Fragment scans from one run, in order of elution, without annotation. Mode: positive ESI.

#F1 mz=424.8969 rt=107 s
            peak_mz  Relative intensity
            90.9771                 624
           106.9511                  41
           220.9345                1000
           288.9217                 550

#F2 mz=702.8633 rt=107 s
            peak_mz  Relative intensity
            90.9771                  81
           158.9641                 153
           226.9514                1000
           294.9383                  64
           362.9261                 188
           430.9134                  48

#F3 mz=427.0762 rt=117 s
            peak_mz  Relative intensity
           158.9968                  52
           170.9967                 117
           189.0072                 148
           201.0066                 137
           219.0178                 143
           220.1332                 252
           237.0277                  53
           243.0181                 154
           261.0282                1000
           265.0232                 119
           265.1618                  75
           273.0284                  77
           279.0388                 592
           291.0389                 205
           309.0490                  64
           321.0494                 322
           351.0607                  58
           427.0734                 131

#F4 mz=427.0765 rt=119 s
            peak_mz  Relative intensity
           158.9962                  80
           170.9965                 112
           189.0075                 188
           201.0069                  95
           219.0178                 168
           220.1325                  65
           231.0192                  50
           237.0278                  79
           243.0179                 191
           261.0281                1000
           265.0237                 152
           265.1617                  70
           273.0281                  93
           279.0386                 561
           291.0383                 254
           321.0499                 413
           351.0583                  58
           427.0746                 159

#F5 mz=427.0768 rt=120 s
            peak_mz  Relative intensity
           170.9963                  84
           177.0070                  79
           189.0074                 224
           201.0075                 142
           219.0169                 138
           231.0173                  95
           243.0170                 142
           261.0282                1000
           265.0239                 152
           265.1636                 198
           273.0284                 127
           278.7311                  73
           279.0392                 547
           291.0384                 307
           297.1702                  77
           309.0486                  78
           321.0489                 293
           427.0729                 132

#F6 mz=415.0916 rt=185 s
            peak_mz  Relative intensity
           162.0543                  42
           164.0707                 112
           178.0856                  44
           201.0084                  47
           205.9435                  42
           216.9424                  41
           219.0173                 531
           237.0282                 953
           255.0398                  78
           309.0656                  43
           321.0657                  88
           337.8403                  87
           337.8756                  54
           369.0854                1000
           387.0948                  93
           415.0919                 245

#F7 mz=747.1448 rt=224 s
            peak_mz  Relative intensity
           163.0390                 764
           237.0067                 101
           255.0182                 120
           273.0279                  93
           347.0442                  67
           365.0555                  68
           375.0388                 134
           393.0489                 413
           411.0600                 515
           429.0704                1000
           479.0871                  74
           523.0751                  83
           549.0930                  86
           555.0824                 243
           567.1028                  86
           573.0922                 223
           729.1305                 196
           747.1423                 459

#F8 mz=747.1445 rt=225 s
            peak_mz  Relative intensity
           163.0387                 153
           237.0069                  52
           255.0185                  29
           273.0283                  37
           365.0531                  33
           375.0385                  63
           393.0491                 180
           411.0600                 251
           429.0702                 535
           447.0815                  30
           479.0862                  32
           523.0793                  40
           549.0924                  59
           555.0794                 164
           567.1016                  60
           573.0904                 149
           729.1320                 315
           747.1436                1000

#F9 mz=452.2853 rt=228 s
            peak_mz  Relative intensity
           149.0599                  57
           161.0596                 173
           163.0754                 164
           167.0703                 226
           177.0546                  98
           181.0859                 344
           189.0911                 359
           191.0701                 190
           191.1429                  79
           192.0786                 107
           207.1016                1000
           209.0809                 380
           209.1531                 147
           317.1379                  56
           341.1373                 107
           343.1548                  61
           361.1637                 165
           373.1643                  86

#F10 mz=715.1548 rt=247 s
            peak_mz  Relative intensity
           147.0441                 410
           239.0237                 103
           257.0334                  85
           307.0509                  54
           331.0493                 108
           351.0381                  77
           359.0438                  58
           377.0545                 202
           395.0634                 370
           413.0748                1000
           431.0868                  88
           491.0879                  74
           523.0907                  77
           533.0898                  87
           541.1000                 249
           551.1061                  67
           697.1440                 205
           715.1534                 388

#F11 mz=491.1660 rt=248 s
            peak_mz  Relative intensity
           287.1386                  70
           311.0838                  14
           315.1339                 128
           316.1415                 320
           431.1426                  39
           463.1734                  31
           473.1571                  19
           491.1656                1000

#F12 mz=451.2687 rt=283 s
            peak_mz  Relative intensity
            85.0289                 293
            95.0859                  90
            97.0286                  75
           107.0858                  70
           127.0392                 120
           143.0859                 149
           145.0495                  97
           145.1015                 119
           147.1168                 327
           159.1169                  83
           161.1324                 150
           171.1164                  93
           201.1640                  75
           243.2110                 295
           253.1952                1000
           271.2057                 831
           289.2162                 357
           451.2659                 777

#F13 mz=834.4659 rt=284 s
            peak_mz  Relative intensity
           109.0651                  66
           151.1118                  95
           163.1117                1000
           167.1066                 157
           169.1223                  59
           177.1275                 119
           181.1223                 438
           211.1137                  51
           227.1793                 108
           245.1899                  84
           251.1794                  61
           377.2835                  42
           395.2942                 134
           413.3045                 117
           451.2681                  57
           575.3577                 663
           576.3611                  58
           593.3681                 171

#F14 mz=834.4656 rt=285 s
            peak_mz  Relative intensity
           109.0653                  70
           151.1118                  82
           163.1117                1000
           167.1067                 192
           169.1226                  50
           177.1273                 105
           181.1222                 434
           211.1137                  62
           227.1796                 110
           245.1897                  85
           251.1794                  45
           377.2858                  52
           395.2940                 135
           413.3056                 103
           451.2698                  62
           575.3575                 637
           576.3605                  45
           593.3689                 161

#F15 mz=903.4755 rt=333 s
            peak_mz  Relative intensity
            85.0290                  43
           147.0441                1000
           147.1166                  53
           165.0547                  52
           253.1950                 140
           255.2106                  47
           271.2057                 197
           273.2212                  60
           289.2161                 113
           291.0861                  81
           309.0966                 116
           417.3358                  51
           451.2688                 243

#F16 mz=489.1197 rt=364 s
            peak_mz  Relative intensity
            56.0462                  50
           184.0504                  91
           202.9219                  63
           209.7518                  58
           215.0687                 351
           232.0710                1000
           337.8546                 100
           337.8878                  81
           489.1192                 406

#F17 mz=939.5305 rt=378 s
            peak_mz  Relative intensity
           317.1206                 658
           503.2976                 111
           795.4130                1000
           939.5226                  75

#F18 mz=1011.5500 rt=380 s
            peak_mz  Relative intensity
           337.8877                  43
           337.9205                  57
           745.8734                  41
           875.4754                1000
           893.4862                 374
           993.5351                 364
          1011.5375                 170

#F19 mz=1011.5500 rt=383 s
            peak_mz  Relative intensity
           779.4138                  47
           875.4759                1000
           893.4848                 657
           993.5369                 520
          1011.5430                 152

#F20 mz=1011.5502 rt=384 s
            peak_mz  Relative intensity
           747.2267                  50
           779.4168                  41
           797.4265                  71
           875.4755                1000
           893.4859                 722
           993.5361                 548
          1011.5524                 226

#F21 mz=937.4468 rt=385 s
            peak_mz  Relative intensity
           109.0664                  48
           156.9406                  57
           221.0430                  50
           378.1821                  60
           635.3438                 104
           720.8615                  55
           779.3891                 667
           797.3948                 283
           893.4527                 136
           919.4385                1000
           937.4412                 758

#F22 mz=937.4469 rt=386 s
            peak_mz  Relative intensity
           779.3851                 129
           797.3945                  52
           875.4279                  51
           919.4360                1000
           937.4429                 695

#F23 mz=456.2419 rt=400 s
            peak_mz  Relative intensity
           137.0599                  44
           254.0481                 329
           262.0887                 233
           280.0998                  56
           308.0949                1000

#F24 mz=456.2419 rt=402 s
            peak_mz  Relative intensity
           137.0601                  56
           254.0481                 227
           262.0886                 248
           280.1012                  56
           308.0950                1000

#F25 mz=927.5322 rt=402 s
            peak_mz  Relative intensity
            83.0860                  47
           101.0965                 222
           127.0392                  42
           213.0390                  54
           231.0502                 182
           249.0606                 193
           255.2105                1000
           273.2212                 376
           313.1281                  41
           399.3254                  55
           585.3439                  44
           603.3483                  54
           621.3627                 280

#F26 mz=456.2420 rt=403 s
            peak_mz  Relative intensity
           131.0702                  57
           137.0594                  51
           208.0427                  45
           254.0479                 208
           262.0887                 270
           280.1013                  62
           308.0950                1000

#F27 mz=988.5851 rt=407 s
            peak_mz  Relative intensity
            73.0654                 286
            93.9076                  60
           111.0440                  58
           129.1274                 652
           168.9063                  54
           217.1040                  54
           231.0491                 100
           249.0595                 170
           255.2106                1000
           273.2210                 465
           304.7320                  58
           379.3007                  68
           415.3207                  84
           503.2687                  76
           515.6020                  56
           518.7689                  58
           594.7639                  65
           649.3952                 737

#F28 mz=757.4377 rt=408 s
            peak_mz  Relative intensity
           145.0495                  57
           147.1172                  71
           184.0733                1000
           185.0769                 163
           253.1948                 284
           271.2056                 458
           289.2161                 213
           433.2592                  47
           451.2687                 491
           595.3864                  98
           613.3201                  40
           757.4316                 137

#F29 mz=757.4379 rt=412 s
            peak_mz  Relative intensity
           145.0494                  60
           147.1169                  84
           184.0732                1000
           185.0770                 134
           253.1949                 278
           271.2054                 463
           289.2159                 249
           433.2586                  80
           451.2687                 426
           595.3861                  77
           613.3220                  52
           757.4305                 117

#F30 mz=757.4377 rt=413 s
            peak_mz  Relative intensity
           145.0496                  61
           147.1169                  70
           184.0733                1000
           185.0767                 148
           253.1949                 301
           271.2054                 486
           289.2160                 282
           433.2574                  70
           451.2687                 435
           595.3870                  97
           613.3221                  70
           757.4322                 131

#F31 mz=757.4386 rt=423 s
            peak_mz  Relative intensity
           184.0733                1000
           185.0768                 123
           253.1950                  65
           271.2056                  96
           289.2156                  55
           451.2687                 185
           595.3852                  50

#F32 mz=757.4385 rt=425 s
            peak_mz  Relative intensity
           184.0733                1000
           185.0770                 124
           253.1949                  53
           271.2057                  80
           289.2165                  46
           451.2690                 155
           595.3829                  58

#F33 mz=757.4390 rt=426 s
            peak_mz  Relative intensity
           184.0733                1000
           185.0769                 131
           253.1948                  52
           271.2061                  74
           289.2155                  48
           451.2689                 157
           595.3841                  50

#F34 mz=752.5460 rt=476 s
            peak_mz  Relative intensity
           149.0597                 104
           151.0752                  53
           153.0184                  89
           163.0751                  51
           474.3757                  57
           600.5381                  61
           626.5143                 275
           717.5082                 504
           734.5353                1000
           752.5402                 979

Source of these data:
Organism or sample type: Cordyline fruticosa
Mass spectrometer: Orbitrap Fusion
Setting: botanical garden, adult live plants
Material: leaf
Data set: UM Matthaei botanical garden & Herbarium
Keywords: Plant peptides
